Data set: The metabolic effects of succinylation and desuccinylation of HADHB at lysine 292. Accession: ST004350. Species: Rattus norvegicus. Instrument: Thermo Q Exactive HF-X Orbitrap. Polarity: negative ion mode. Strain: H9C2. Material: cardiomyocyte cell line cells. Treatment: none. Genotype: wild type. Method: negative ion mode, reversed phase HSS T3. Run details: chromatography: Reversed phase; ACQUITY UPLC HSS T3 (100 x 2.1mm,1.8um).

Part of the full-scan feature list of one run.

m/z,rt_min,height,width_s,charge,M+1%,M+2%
88.0393,0.24,6.2e6,5,-,-,-
90.0186,0.49,6.9e5,16,-,-,-
88.0393,0.55,5.4e6,3,-,-,-
121.0384,0.56,5.2e5,4,-,-,-
201.0243,0.58,2.2e6,4,-,-,-
314.9788,0.60,2.5e6,4,-,-,-
171.0268,0.61,3.8e6,5,-,-,-
280.9778,0.61,3.1e6,4,-,-,-
143.9901,0.61,1.5e6,4,-,-,-
157.0108,0.61,1.5e6,4,-,-,-
154.9948,0.61,1.4e6,4,-,-,-
335.0325,0.61,1.0e6,3,-,-,-
253.0302,0.61,9.5e5,4,-,-,-
478.9852,0.63,3.8e6,3,-,-,-
362.9803,0.63,3.3e6,4,-,-,-
444.9827,0.63,2.2e6,6,-,-,-
526.9875,0.63,2.0e6,4,-,-,-
140.5772,0.63,9.6e5,4,-,-,-
373.0094,0.64,2.4e6,4,-,-,-
801.1163,0.64,2.2e6,4,-,-,-
238.9937,0.64,2.1e6,4,-,-,-
417.0363,0.64,1.0e6,3,-,-,-
127.0003,0.65,7.0e6,4,-,-,-
731.0106,0.65,6.2e6,4,-,-,-
813.0151,0.65,5.4e6,2,-,-,-
555.1110,0.65,4.3e6,4,-,-,-
291.0071,0.65,4.0e6,4,-,-,-
391.1059,0.65,4.0e6,4,-,-,-
920.0519,0.65,3.9e6,3,-,-,-
838.0480,0.65,3.7e6,3,-,-,-
719.1164,0.65,3.6e6,3,-,-,-
962.0459,0.65,3.1e6,3,-,-,-
309.1034,0.65,3.0e6,4,-,-,-
79.4484,0.65,2.3e6,3,-,-,-
377.0910,0.65,2.2e6,3,-,-,-
76.2547,0.65,2.2e6,4,-,-,-
459.0949,0.65,2.1e6,4,-,-,-
455.0144,0.65,2.1e6,3,-,-,-
96.7553,0.65,1.9e6,4,-,-,-
209.0035,0.65,1.8e6,4,-,-,-
